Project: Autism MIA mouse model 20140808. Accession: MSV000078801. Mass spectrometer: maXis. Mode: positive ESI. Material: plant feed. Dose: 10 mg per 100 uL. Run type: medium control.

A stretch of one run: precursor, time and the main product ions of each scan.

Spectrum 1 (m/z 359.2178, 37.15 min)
{359.2184, 999},{357.2015, 453},{125.0054, 410},{321.2397, 367},{235.1064, 345},{259.2008, 331},{357.2088, 331},{161.1014, 316},{339.2890, 309},{337.1054, 295},
{197.1321, 288},{357.2227, 288},{258.1963, 280},{357.1477, 280},{273.1330, 259},{197.9875, 251},{278.2152, 237},{338.8678, 237},{226.9504, 230},{314.1392, 223},
{181.1181, 216},{319.2146, 208},{326.1852, 180},{336.2551, 180},{343.9208, 86},{149.1316, 79}

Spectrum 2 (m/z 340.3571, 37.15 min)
{340.3548, 999},{223.0927, 317},{242.2472, 262},{338.2494, 262},{251.0902, 256},{256.2568, 250},{243.1179, 238},{281.1956, 231},{252.0429, 225},{169.0844, 213},
{307.2957, 213},{338.1908, 213},{326.7315, 201},{337.1675, 195},{324.1517, 183},{313.2268, 97}

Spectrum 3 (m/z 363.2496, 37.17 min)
{363.2496, 999},{361.2399, 374},{191.1850, 128},{262.1584, 123},{51.0424, 121},{104.9720, 118},{349.3087, 118},{230.8775, 116},{99.1198, 111},{129.0697, 104},
{229.0227, 104},{250.1237, 102},{307.2610, 102},{265.0971, 97},{347.2524, 97},{179.0364, 95},{346.2894, 95},{159.8996, 92},{226.9415, 92},{195.0850, 88},
{217.2027, 88},{265.2429, 85},{279.1151, 85},{202.1173, 83},{280.1661, 78},{288.2805, 78},{348.2575, 78},{278.9025, 73}

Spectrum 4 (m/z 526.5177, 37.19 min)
{526.5182, 999},{283.2644, 394},{524.3651, 204},{284.2618, 179},{270.2798, 162},{496.3193, 107},{133.1001, 73},{347.1744, 63},{271.2724, 61},{264.2816, 58},
{424.2439, 57},{166.0524, 56},{271.9641, 56},{218.1587, 53},{255.2231, 53},{256.2377, 52},{505.1672, 52},{184.0826, 51},{198.1807, 51},{272.2889, 51},
{459.2724, 50},{130.1588, 48},{196.1392, 48},{217.1439, 48},{233.1374, 48},{339.1682, 48},{523.3666, 48},{524.5434, 48}

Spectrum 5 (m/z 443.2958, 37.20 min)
{375.2503, 999},{376.2534, 340},{443.2943, 166},{377.2581, 113},{397.2340, 68},{441.3029, 53},{136.0758, 51},{302.2645, 47},{441.2010, 47},{441.2718, 47},
{441.3296, 46},{378.2570, 45},{161.0005, 44},{440.2919, 41},{441.2420, 40},{291.2326, 39},{293.8077, 38},{202.1483, 38},{323.1892, 38},{309.1709, 37},
{346.2855, 37},{143.0880, 35},{291.2699, 35},{372.8049, 34},{427.2520, 34},{236.2056, 33},{265.2881, 33},{316.1836, 33}

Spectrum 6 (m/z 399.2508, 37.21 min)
{133.0607, 999},{399.2530, 979},{116.0328, 509},{397.2323, 483},{132.0848, 429},{397.2856, 375},{182.0723, 362},{358.9083, 342},{289.0744, 335},{122.0587, 328},
{353.2815, 322},{140.1435, 315},{109.0621, 308},{278.2815, 308},{331.9325, 308},{110.1303, 302},{125.0009, 302},{167.1913, 302},{296.2920, 302},{184.0747, 288},
{381.2857, 288},{162.1406, 275},{133.1023, 268},{215.1234, 268},{297.3330, 261},{216.1193, 248},{272.7551, 248},{307.2643, 248}

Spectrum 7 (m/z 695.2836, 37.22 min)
{346.2716, 999},{375.2512, 283},{347.2728, 197},{695.2809, 153},{345.2367, 132},{343.2215, 108},{370.2470, 61},{369.2385, 55},{178.1140, 50},{376.2554, 46},
{345.1747, 40},{344.2258, 37},{255.8017, 35},{341.2037, 33},{347.7400, 33},{216.1631, 32},{531.8401, 32},{192.0796, 31},{348.2794, 30},{141.9316, 30},
{231.1403, 30},{263.1833, 30},{659.9369, 30},{374.7389, 29},{173.0985, 29},{389.9876, 29},{401.9835, 29},{516.3146, 29}

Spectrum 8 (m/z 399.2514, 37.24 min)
{399.2532, 999},{271.1480, 249},{133.0625, 209},{116.0350, 198},{245.7892, 172},{397.2238, 172},{397.3068, 161},{110.0666, 158},{145.1030, 158},{187.1473, 148},
{380.2805, 148},{180.7864, 141},{380.3194, 141},{396.1986, 141},{217.1469, 138},{330.1306, 138},{95.0865, 135},{396.4441, 131},{381.3070, 128},{253.2158, 124},
{352.2778, 124},{211.1744, 121},{263.9616, 121},{279.2380, 121},{323.1892, 121},{324.2914, 121},{325.2879, 121},{94.0613, 118}

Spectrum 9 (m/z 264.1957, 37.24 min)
{264.1976, 999},{208.1354, 203},{189.1170, 172},{179.1335, 141},{246.1871, 133},{190.1177, 116},{165.0793, 115},{210.0977, 115},{171.1728, 113},{262.2271, 111},
{262.1311, 106},{188.1080, 103},{249.1432, 103},{108.0840, 92},{216.1369, 87},{174.0877, 85},{178.0849, 85},{244.1611, 85},{189.8781, 82},{209.9882, 82},
{152.0679, 80},{244.2077, 77},{246.8817, 77},{124.0378, 75},{218.1416, 74},{147.0720, 72},{187.1528, 72},{234.1242, 72}

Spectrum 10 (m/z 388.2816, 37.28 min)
{388.2846, 999},{321.1719, 63},{266.8614, 61},{338.7651, 61},{91.0552, 56},{373.1119, 55},{370.2055, 54},{317.1780, 53},{172.1028, 50},{304.0755, 50},
{385.2881, 49},{202.1255, 47},{325.6931, 47},{149.0234, 46},{173.1769, 46},{246.1570, 46},{386.3018, 46},{351.2514, 44},{371.3084, 43},{204.9603, 42},
{265.1066, 42},{171.8212, 40},{372.2173, 40},{348.2460, 37},{318.1670, 36},{236.0862, 35},{288.9019, 35},{306.1008, 35}

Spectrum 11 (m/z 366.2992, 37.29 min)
{366.2985, 999},{156.0894, 258},{104.0687, 253},{191.0912, 244},{263.2315, 244},{364.2708, 239},{93.0707, 230},{135.1223, 230},{257.1744, 221},{179.1773, 216},
{157.0974, 212},{185.2068, 212},{145.1041, 207},{146.1013, 207},{350.3425, 207},{167.8967, 203},{214.1180, 203},{262.2193, 203},{309.1672, 198},{147.1127, 193},
{160.1208, 193},{291.8029, 193},{159.1106, 189},{237.1295, 189},{231.2068, 184},{297.2334, 184},{234.1496, 180},{264.2357, 180}

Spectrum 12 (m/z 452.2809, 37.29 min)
{452.2798, 999},{187.0367, 153},{96.0060, 148},{450.2595, 143},{305.7460, 131},{173.7925, 129},{152.0335, 126},{231.0193, 119},{448.8380, 112},{409.1959, 107},
{432.2572, 107},{450.3224, 105},{159.1157, 102},{323.1854, 98},{202.1255, 95},{450.5420, 95},{141.9955, 93},{349.2265, 93},{402.2147, 88},{449.2629, 88},
{160.0025, 86},{267.1702, 86},{321.1505, 86},{393.2267, 86},{188.0380, 83},{388.2886, 83},{167.0704, 81},{184.0744, 81}

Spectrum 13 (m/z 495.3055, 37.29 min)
{495.3001, 999},{457.3360, 534},{271.1511, 292},{387.2507, 287},{172.1133, 262},{372.2250, 257},{252.1091, 252},{393.2740, 252},{235.1337, 247},{478.2921, 242},
{200.0666, 228},{335.2126, 213},{215.0795, 208},{291.1883, 208},{361.1536, 203},{439.3239, 198},{196.0834, 193},{300.0105, 193},{284.1281, 188},{482.2061, 188},
{493.4872, 188},{400.8477, 183},{454.3622, 183},{478.3486, 183},{493.2663, 178},{169.0610, 173},{421.2216, 173},{446.8387, 173}

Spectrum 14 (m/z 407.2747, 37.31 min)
{407.2779, 999},{405.2670, 606},{203.1790, 505},{184.0798, 367},{126.0595, 308},{405.2242, 308},{364.9132, 282},{387.2456, 282},{347.2543, 276},{196.2368, 266},
{221.1571, 266},{247.1662, 266},{145.1030, 255},{394.1965, 250},{300.0900, 244},{392.2562, 234},{340.1066, 229},{353.2675, 223},{360.1983, 218},{152.1047, 207},
{339.2378, 207},{263.2641, 202},{334.1468, 202},{364.2866, 202},{264.3011, 197},{322.1281, 191},{393.3099, 186},{264.2737, 181}

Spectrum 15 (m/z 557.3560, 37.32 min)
{554.5471, 999},{555.5510, 538},{555.4032, 431},{270.2788, 400},{555.3280, 263},{382.7164, 244},{368.2758, 214},{233.1071, 210},{382.2215, 210},{312.2972, 206},
{146.0942, 202},{163.1578, 198},{254.1186, 191},{349.1934, 191},{509.8361, 191},{217.1440, 187},{271.2820, 179},{208.9433, 175},{407.1884, 175},{290.8492, 172},
{555.2944, 172},{353.2638, 168},{224.1278, 164},{288.3018, 164},{341.1050, 164},{249.0961, 160},{554.3556, 160},{216.1428, 156}

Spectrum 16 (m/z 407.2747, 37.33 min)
{405.2577, 999},{407.2794, 534},{184.0732, 476},{264.2791, 395},{332.2227, 372},{198.1136, 331},{195.1211, 325},{346.2412, 302},{292.1227, 285},{339.1170, 267},
{405.3422, 267},{151.9723, 261},{185.0717, 261},{298.0264, 256},{335.2275, 256},{404.2720, 256},{107.9662, 250},{185.0094, 244},{308.2240, 238},{327.1380, 238},
{203.1252, 226},{344.2198, 215},{334.2523, 209},{405.1803, 209},{265.2789, 203},{124.9899, 192},{151.0714, 192},{289.2234, 192}

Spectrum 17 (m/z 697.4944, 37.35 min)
{346.2688, 999},{345.2386, 618},{347.2749, 497},{375.2498, 320},{346.2408, 304},{343.2188, 281},{694.4376, 184},{695.2805, 182},{695.4150, 167},{380.2339, 154},
{399.2581, 148},{297.2026, 141},{388.2790, 141},{318.9552, 139},{225.8938, 135},{496.3412, 116},{695.9617, 116},{306.7415, 114},{319.9434, 114},{216.1365, 109},
{519.9586, 107},{695.4848, 107},{169.1360, 105},{233.1677, 105},{387.1843, 101},{335.2491, 99},{430.2582, 96},{573.3317, 96}

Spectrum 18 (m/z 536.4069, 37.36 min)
{536.4058, 999},{534.4118, 638},{534.3682, 537},{533.2905, 518},{294.2611, 509},{265.2653, 500},{372.2903, 481},{195.9804, 472},{533.3247, 462},{131.0497, 453},
{258.1067, 444},{256.1771, 435},{111.0589, 426},{130.0521, 426},{321.2361, 426},{105.0697, 416},{219.1532, 416},{104.8945, 398},{397.2204, 398},{265.1779, 389},
{363.2356, 389},{259.1157, 379},{523.0745, 379},{104.1035, 370},{236.2055, 370},{222.0896, 361},{533.4113, 361},{105.1146, 351}

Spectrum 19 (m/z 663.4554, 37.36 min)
{661.4280, 999},{184.0717, 958},{661.4788, 859},{663.4615, 801},{551.3289, 759},{440.2059, 710},{495.2723, 561},{391.2022, 553},{326.2677, 528},{661.5491, 487},
{273.1888, 471},{341.2040, 454},{660.5164, 454},{202.1143, 429},{448.1768, 429},{514.4809, 429},{639.4662, 413},{134.0955, 405},{222.1015, 405},{439.2072, 405},
{321.1826, 396},{327.0838, 396},{343.2092, 396},{389.3397, 396},{161.1140, 388},{477.3314, 388},{602.3351, 388},{124.9965, 380}

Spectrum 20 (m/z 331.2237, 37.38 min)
{331.2237, 999},{329.2078, 60},{243.1457, 56},{267.9901, 53},{211.1223, 52},{153.0038, 51},{133.1001, 50},{47.0306, 48},{329.1760, 48},{79.0164, 47},
{211.8048, 47},{293.2521, 47},{203.1080, 45},{203.1307, 41},{213.2314, 40},{274.7097, 39},{240.2700, 38},{114.0893, 37},{191.0913, 37},{329.2458, 37},
{241.2730, 36},{325.1192, 34},{122.9900, 33},{151.1470, 33},{224.8637, 33},{263.1252, 32},{266.2673, 31},{189.0020, 30}

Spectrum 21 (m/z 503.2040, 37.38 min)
{503.2000, 999},{259.1014, 280},{325.9697, 179},{285.1818, 166},{400.3422, 166},{501.2141, 163},{501.4360, 163},{137.0644, 160},{407.2203, 156},{174.0943, 153},
{254.2802, 150},{203.0372, 146},{236.1382, 146},{297.1649, 146},{501.2661, 143},{471.2932, 137},{136.1114, 133},{158.9677, 133},{176.1024, 130},{405.4883, 130},
{255.0705, 127},{421.2421, 127},{442.1843, 127},{195.0654, 124},{161.1443, 120},{350.6777, 117},{437.1381, 117},{501.3510, 117}

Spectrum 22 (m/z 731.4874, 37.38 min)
{382.2317, 999},{366.2984, 782},{731.4771, 777},{687.4423, 651},{495.2680, 449},{187.1227, 373},{184.0769, 368},{410.2600, 363},{231.1524, 343},{107.0381, 318},
{388.2869, 318},{443.7750, 318},{413.2468, 313},{724.8464, 313},{331.8673, 308},{352.2102, 303},{283.8399, 298},{280.1227, 293},{375.2463, 293},{444.9406, 293},
{402.2632, 282},{230.1345, 272},{407.2484, 272},{412.9113, 267},{125.0009, 262},{333.1693, 262},{367.2969, 257},{436.2487, 257}

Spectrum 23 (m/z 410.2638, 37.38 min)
{410.2654, 999},{407.2776, 446},{408.2960, 364},{343.2276, 359},{345.2383, 359},{178.1167, 302},{291.2291, 271},{107.0813, 256},{147.1152, 246},{160.1234, 230},
{366.3069, 230},{379.2610, 225},{184.0772, 220},{227.1751, 220},{315.1552, 220},{393.3176, 220},{198.0771, 215},{111.1135, 210},{348.2609, 210},{185.0715, 205},
{261.2123, 205},{407.3247, 205},{274.0804, 200},{279.1581, 200},{324.1373, 200},{342.1440, 200},{316.2613, 195},{345.1169, 195}

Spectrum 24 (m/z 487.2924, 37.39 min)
{487.2943, 999},{485.3297, 470},{485.2971, 350},{146.1158, 287},{197.0120, 273},{215.1263, 251},{136.0627, 237},{122.0948, 224},{448.2653, 211},{216.0520, 202},
{137.0435, 197},{484.2393, 197},{469.3134, 193},{227.1152, 188},{119.0842, 184},{259.1943, 184},{315.6744, 184},{321.1791, 184},{390.3019, 184},{352.0049, 179},
{413.2347, 179},{147.0790, 166},{266.2218, 161},{485.1808, 161},{485.2561, 161},{445.2595, 157},{453.7775, 157},{188.1062, 152}

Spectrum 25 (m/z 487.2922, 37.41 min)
{485.3407, 999},{487.2922, 625},{485.3123, 503},{271.1546, 451},{485.2797, 432},{424.9242, 342},{276.2383, 335},{415.2873, 316},{269.0854, 303},{399.1335, 303},
{415.2224, 297},{301.2246, 290},{214.1124, 284},{471.3149, 284},{153.0309, 271},{107.0731, 264},{211.1339, 264},{484.0776, 264},{391.2024, 258},{122.0917, 251},
{206.1124, 251},{350.1417, 245},{310.3121, 232},{485.5359, 232},{335.1473, 226},{351.1697, 226},{207.0987, 219},{345.2352, 219}

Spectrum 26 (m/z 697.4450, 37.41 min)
{345.2409, 999},{697.4497, 686},{346.2681, 324},{695.4109, 286},{343.2235, 215},{388.2843, 164},{416.0618, 164},{344.2321, 162},{335.1801, 146},{346.2367, 142},
{432.2534, 131},{279.1715, 129},{271.0563, 124},{629.3822, 124},{342.2042, 122},{348.2834, 120},{410.3974, 120},{508.6646, 118},{235.1339, 115},{543.7309, 115},
{695.3621, 115},{193.1369, 113},{475.3088, 113},{489.2947, 113},{192.1376, 109},{219.0149, 104},{323.2035, 104},{382.2340, 104}

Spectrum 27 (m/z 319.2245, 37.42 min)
{319.2250, 999},{317.1919, 140},{297.9851, 117},{317.2161, 117},{145.1078, 102},{316.3500, 94},{179.8917, 92},{234.1485, 92},{151.0274, 90},{317.3275, 86},
{142.1237, 84},{166.1284, 84},{181.0861, 84},{188.0981, 82},{216.2335, 79},{165.1302, 77},{317.1535, 73},{286.2175, 67},{299.2018, 67},{317.1181, 65},
{295.1013, 63},{233.1193, 56},{216.1370, 46}

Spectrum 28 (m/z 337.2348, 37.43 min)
{337.2375, 999},{109.1016, 396},{122.1181, 226},{335.2623, 222},{147.1201, 214},{155.9853, 202},{242.2690, 198},{189.1635, 194},{195.0406, 186},{335.2126, 182},
{315.0283, 178},{188.1091, 174},{265.1425, 174},{91.0534, 170},{165.1711, 170},{228.1296, 170},{131.0043, 166},{183.1367, 162},{125.0233, 158},{237.1144, 158},
{295.1662, 158},{335.1583, 158},{224.1278, 150},{231.1526, 150},{268.1271, 146},{106.0097, 142},{292.2689, 142},{200.9963, 138}

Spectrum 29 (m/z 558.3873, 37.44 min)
{558.3820, 999},{499.3224, 573},{556.3627, 556},{270.2743, 466},{556.5754, 460},{312.2968, 443},{556.3279, 443},{555.5620, 438},{102.0951, 393},{556.5573, 348},
{311.2932, 342},{311.3326, 320},{184.0692, 309},{497.2637, 309},{277.1018, 286},{555.3499, 286},{127.0306, 270},{218.1152, 264},{254.2899, 258},{410.2359, 258},
{125.0544, 247},{269.2519, 241},{491.3206, 241},{556.4565, 241},{261.2241, 236},{331.2193, 236},{387.1885, 236},{556.8554, 236}

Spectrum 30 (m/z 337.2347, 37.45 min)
{337.2350, 999},{263.2397, 241},{335.1415, 199},{172.9889, 162},{177.1627, 150},{335.1892, 150},{335.2394, 150},{289.0851, 144},{291.2840, 141},{216.1372, 138},
{186.9789, 135},{175.1485, 129},{275.1984, 129},{236.1326, 126},{193.1234, 123},{295.2315, 123},{280.0533, 120},{335.2307, 120},{109.0997, 117},{161.1244, 117},
{233.1499, 117},{120.0466, 114},{137.0600, 114},{201.9931, 114},{105.0659, 111},{319.2294, 111},{187.9784, 108},{306.0772, 108}

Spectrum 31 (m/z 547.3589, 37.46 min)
{547.3571, 999},{545.3643, 520},{184.0686, 348},{526.3284, 294},{545.4958, 289},{223.0574, 249},{521.2576, 249},{290.8666, 240},{124.9856, 235},{329.2065, 235},
{135.9516, 230},{529.3443, 230},{229.8243, 226},{127.0330, 212},{544.3223, 208},{104.1139, 203},{185.0665, 203},{227.0946, 203},{287.1439, 203},{498.3649, 203},
{366.1631, 194},{269.0597, 190},{544.1353, 190},{544.4880, 190},{499.0933, 185},{311.3786, 181},{479.3333, 181},{530.2737, 181}

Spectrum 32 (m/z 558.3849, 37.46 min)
{499.3062, 999},{555.5526, 844},{558.3887, 844},{501.3175, 655},{312.2917, 542},{270.2831, 525},{555.4039, 491},{542.3459, 482},{418.2601, 474},{554.5395, 422},
{555.3569, 413},{554.2824, 405},{135.1157, 396},{204.1472, 396},{230.1229, 396},{521.9889, 379},{556.2415, 379},{202.1288, 370},{272.2631, 370},{556.1289, 370},
{153.0508, 362},{425.3268, 362},{313.3013, 353},{556.4675, 353},{556.7717, 353},{477.1977, 344},{240.0855, 336},{298.2877, 327}

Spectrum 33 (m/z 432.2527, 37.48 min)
{432.2575, 999},{218.1525, 262},{417.2499, 262},{221.9241, 236},{387.1951, 213},{367.3074, 210},{204.1273, 206},{166.0524, 198},{263.0967, 191},{429.2982, 191},
{184.0721, 187},{102.0562, 183},{305.1766, 183},{223.0930, 176},{371.2556, 176},{417.1828, 176},{149.0323, 172},{430.3253, 172},{242.1578, 168},{410.2731, 168},
{322.1821, 165},{331.2266, 165},{377.1769, 165},{341.1201, 161},{348.1873, 161},{390.2044, 161},{415.2757, 161},{429.3197, 161}

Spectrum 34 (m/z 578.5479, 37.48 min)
{301.2129, 999},{576.3862, 797},{578.5483, 608},{303.2264, 594},{157.1053, 426},{123.1226, 405},{530.1774, 398},{484.1264, 391},{575.3928, 391},{283.1104, 377},
{123.1071, 363},{300.8868, 363},{191.1054, 356},{314.2278, 342},{273.2551, 335},{337.3068, 335},{145.1032, 314},{576.5345, 307},{305.2044, 300},{349.1195, 300},
{455.2073, 300},{545.9229, 300},{155.8414, 293},{226.9477, 293},{309.2761, 293},{430.2095, 293},{564.5421, 293},{441.8339, 286}

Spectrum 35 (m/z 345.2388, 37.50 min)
{345.2348, 999},{343.2225, 313},{338.8242, 217},{197.1518, 191},{98.9813, 169},{343.2612, 166},{161.2051, 163},{163.0538, 153},{295.9528, 144},{312.1720, 140},
{219.0799, 137},{240.1131, 137},{174.1260, 134},{175.1563, 131},{136.1765, 128},{272.0660, 128},{106.0466, 121},{164.1095, 121},{219.1623, 121},{130.9975, 118},
{298.2704, 112},{270.8339, 109},{318.8704, 105},{187.1393, 99},{328.0850, 93},{143.0857, 89},{327.1993, 89},{300.1867, 83}

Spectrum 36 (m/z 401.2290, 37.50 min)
{401.2272, 999},{399.3053, 506},{399.2054, 400},{399.2818, 387},{135.1248, 290},{213.1271, 262},{316.2228, 258},{399.2439, 258},{294.2138, 235},{223.0751, 230},
{398.2721, 226},{352.8230, 216},{213.1765, 212},{265.2735, 212},{399.2971, 212},{230.0654, 207},{341.2632, 207},{381.2667, 203},{399.3647, 203},{99.0426, 198},
{122.0657, 198},{260.2010, 198},{293.2151, 198},{337.1532, 198},{274.1499, 193},{243.9002, 189},{384.3214, 189},{123.0475, 184}

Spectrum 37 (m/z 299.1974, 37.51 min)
{299.1931, 999},{297.2382, 650},{131.0863, 500},{159.1259, 420},{163.1071, 420},{279.2395, 396},{137.1344, 365},{121.1027, 357},{143.0809, 349},{167.1427, 341},
{182.1637, 341},{281.2503, 333},{173.1301, 325},{189.1581, 325},{219.9167, 325},{199.1340, 309},{288.0544, 293},{297.2819, 262},{263.2449, 254},{264.2430, 254},
{292.1330, 246},{60.0185, 238},{294.1285, 238},{199.0611, 222},{257.1525, 190},{170.1102, 143},{165.1533, 87}

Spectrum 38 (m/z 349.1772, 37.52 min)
{349.1772, 999},{347.2207, 398},{347.2755, 251},{266.0925, 213},{285.0211, 196},{215.0858, 179},{347.1812, 158},{233.1469, 155},{195.9335, 151},{346.2711, 144},
{290.2428, 141},{345.1544, 141},{180.0627, 124},{215.9560, 124},{255.1187, 124},{195.1797, 120},{336.1535, 120},{205.1202, 113},{237.1698, 113},{346.3009, 113},
{202.1599, 106},{285.2428, 106},{347.3380, 106},{235.1220, 103},{275.1258, 96},{279.0988, 93},{290.1852, 93},{257.1846, 76}

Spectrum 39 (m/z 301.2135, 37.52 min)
{212.2321, 999},{159.1210, 546},{266.1899, 515},{113.1016, 505},{287.0878, 494},{244.1676, 474},{289.0445, 474},{288.1681, 463},{257.1176, 453},{282.2543, 453},
{111.1137, 443},{283.1740, 422},{163.0336, 412},{243.0872, 401},{296.2679, 391},{299.2440, 391},{287.2315, 381},{227.1396, 371},{177.0859, 360},{299.2004, 330},
{301.2168, 319},{177.8729, 299},{285.0950, 288},{283.2510, 247},{299.1643, 216},{175.1433, 196},{103.9759, 185},{131.0841, 175}

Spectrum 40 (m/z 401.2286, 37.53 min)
{401.2324, 999},{399.3640, 360},{399.3040, 190},{399.2629, 188},{109.0665, 133},{116.0673, 128},{167.9177, 112},{302.1371, 112},{380.3199, 110},{349.1827, 108},
{343.2320, 105},{194.1086, 101},{221.1042, 99},{228.1388, 99},{258.2446, 99},{264.2626, 99},{147.1107, 96},{214.9488, 96},{296.2953, 96},{148.0748, 94},
{239.2326, 94},{386.2112, 94},{345.2431, 92},{363.2552, 92},{399.2127, 92},{259.0379, 89},{326.1750, 89},{327.1564, 89}

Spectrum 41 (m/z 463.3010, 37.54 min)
{463.3034, 999},{156.0782, 62},{389.3315, 59},{104.8723, 50},{407.2373, 43},{137.0611, 41},{379.2542, 40},{389.3603, 40},{149.0226, 39},{201.0671, 39},
{293.1234, 39},{171.0721, 39},{337.1643, 38},{252.1445, 37},{439.3476, 37},{434.3159, 37},{170.1182, 36},{188.0715, 36},{218.1596, 34},{221.1190, 34},
{124.9990, 33},{270.1505, 33},{279.0956, 33},{338.3488, 33},{111.0382, 32},{157.1253, 32},{241.9692, 32},{327.1924, 32}

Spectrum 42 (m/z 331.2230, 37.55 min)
{331.2246, 999},{329.2095, 866},{329.2453, 480},{240.2699, 419},{196.1145, 290},{293.2119, 266},{155.0876, 247},{148.9887, 238},{200.1493, 238},{188.1175, 219},
{213.0141, 219},{301.1665, 219},{143.0906, 214},{237.0443, 214},{91.0517, 200},{222.1169, 190},{203.0631, 185},{128.9840, 181},{137.0903, 181},{263.0645, 181},
{329.2896, 181},{239.1066, 171},{329.1742, 166},{242.1920, 162},{173.0151, 152},{138.9714, 147},{265.9629, 147},{178.0666, 143}

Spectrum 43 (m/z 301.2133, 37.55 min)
{281.2462, 999},{301.2139, 847},{299.2601, 784},{287.2350, 658},{159.1186, 645},{151.1620, 632},{66.0280, 607},{133.0981, 607},{63.0514, 582},{174.1262, 582},
{247.1666, 582},{273.1927, 582},{299.2085, 582},{172.1111, 544},{181.1640, 544},{212.2355, 544},{214.1681, 544},{299.0784, 544},{200.1121, 531},{181.0944, 506},
{119.0823, 493},{157.1028, 493},{257.2419, 480},{123.0388, 468},{175.1504, 468},{237.1638, 468},{244.1677, 443},{245.2224, 430}

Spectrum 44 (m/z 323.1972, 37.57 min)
{323.1985, 999},{321.2386, 859},{321.1817, 640},{91.9974, 162},{307.2755, 124},{127.0308, 121},{169.0123, 119},{212.0949, 119},{277.1618, 114},{107.0383, 107},
{321.3474, 107},{307.1883, 104},{213.1534, 99},{315.6681, 97},{265.0652, 95},{313.9107, 95},{235.1709, 92},{241.0882, 92},{193.1179, 90},{202.1091, 85},
{275.7398, 85},{302.8428, 80},{222.9060, 78},{320.2395, 73},{306.2408, 70},{189.1939, 63},{305.2497, 63},{217.2030, 56}

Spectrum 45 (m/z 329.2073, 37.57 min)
{329.2102, 999},{183.1101, 270},{327.2446, 210},{203.1226, 148},{240.2921, 145},{205.1915, 136},{91.0536, 133},{147.0794, 125},{145.1009, 119},{159.0835, 116},
{229.0290, 108},{326.3835, 108},{169.1908, 105},{262.1363, 94},{189.1447, 91},{289.1528, 91},{197.1269, 88},{202.1232, 88},{173.8586, 82},{299.7771, 68},
{216.1344, 62},{147.1566, 51},{241.0759, 51}

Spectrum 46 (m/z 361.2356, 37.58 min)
{301.2134, 999},{295.1556, 414},{229.1615, 265},{321.1870, 256},{165.0665, 232},{105.0353, 223},{113.1271, 223},{237.1117, 223},{162.1334, 214},{207.7866, 214},
{302.2210, 214},{158.9636, 205},{226.9478, 200},{358.3855, 195},{151.1498, 186},{293.2664, 181},{140.1109, 177},{230.1561, 177},{173.0073, 172},{359.2668, 167},
{190.1252, 163},{317.2249, 158},{359.1953, 158},{239.0389, 153},{239.0974, 153},{235.1679, 149},{300.8835, 149},{304.1457, 149}

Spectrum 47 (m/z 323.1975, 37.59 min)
{323.2003, 999},{321.2403, 556},{321.1833, 230},{207.1334, 160},{221.2000, 153},{109.1018, 113},{245.1788, 113},{54.9263, 104},{237.1270, 104},{320.2965, 102},
{101.8494, 100},{245.2286, 100},{305.2497, 93},{160.9755, 89},{167.1094, 89},{158.1241, 82},{284.1891, 82},{198.1279, 80},{211.7764, 80},{307.2580, 80},
{320.2253, 80},{110.9963, 77},{187.1259, 77},{308.0918, 77},{140.1721, 75},{267.1449, 71},{321.1442, 69},{219.0860, 66}

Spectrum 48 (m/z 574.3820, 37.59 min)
{574.3832, 999},{515.3064, 422},{104.1070, 322},{516.3192, 206},{277.1486, 200},{232.1368, 180},{434.2413, 177},{345.2506, 171},{473.3258, 171},{572.4068, 168},
{399.2177, 158},{444.7822, 151},{321.1763, 148},{558.4344, 148},{102.0884, 145},{149.1319, 145},{370.3270, 145},{513.3098, 139},{517.2965, 139},{570.8641, 139},
{298.3084, 132},{547.3043, 132},{282.0540, 129},{323.1934, 129},{326.1608, 129},{354.2220, 129},{369.3344, 126},{559.3937, 126}

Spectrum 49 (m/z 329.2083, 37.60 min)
{329.2097, 999},{327.2441, 235},{308.8184, 196},{327.1942, 186},{266.2354, 182},{248.1307, 172},{326.1967, 165},{256.7192, 161},{289.1461, 154},{327.3796, 154},
{152.1565, 151},{295.1530, 151},{120.0893, 147},{130.0727, 144},{293.1881, 144},{200.1487, 133},{311.3050, 133},{231.1802, 130},{268.0884, 130},{311.2488, 130},
{143.0858, 126},{240.2613, 126},{290.1989, 126},{327.2187, 123},{239.1158, 116},{327.2705, 116},{293.2971, 109},{173.1250, 105}

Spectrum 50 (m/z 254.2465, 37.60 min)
{254.2503, 999},{219.2094, 525},{237.2201, 274},{117.0121, 270},{182.1049, 266},{242.1502, 266},{164.1173, 212},{212.2047, 204},{228.1630, 196},{151.1449, 192},
{168.1420, 180},{215.1297, 180},{142.1270, 176},{213.1360, 176},{225.1357, 176},{238.1449, 168},{198.1839, 165},{210.2163, 165},{195.1742, 157},{223.1258, 157},
{184.1666, 153},{134.0313, 145},{111.0802, 141},{210.1154, 137},{212.1065, 137},{239.1404, 129},{111.1179, 118},{140.1156, 118}

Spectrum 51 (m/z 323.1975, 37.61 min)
{323.2001, 999},{321.2388, 544},{321.1847, 265},{218.9535, 123},{148.1135, 120},{221.2669, 116},{221.1752, 114},{307.2649, 114},{283.1874, 105},{319.6844, 103},
{139.1215, 100},{174.9986, 100},{193.1206, 91},{219.1801, 91},{235.1678, 89},{306.2512, 89},{97.1046, 87},{172.9889, 87},{227.2025, 85},{320.3000, 69},
{160.8872, 65},{317.9869, 49}
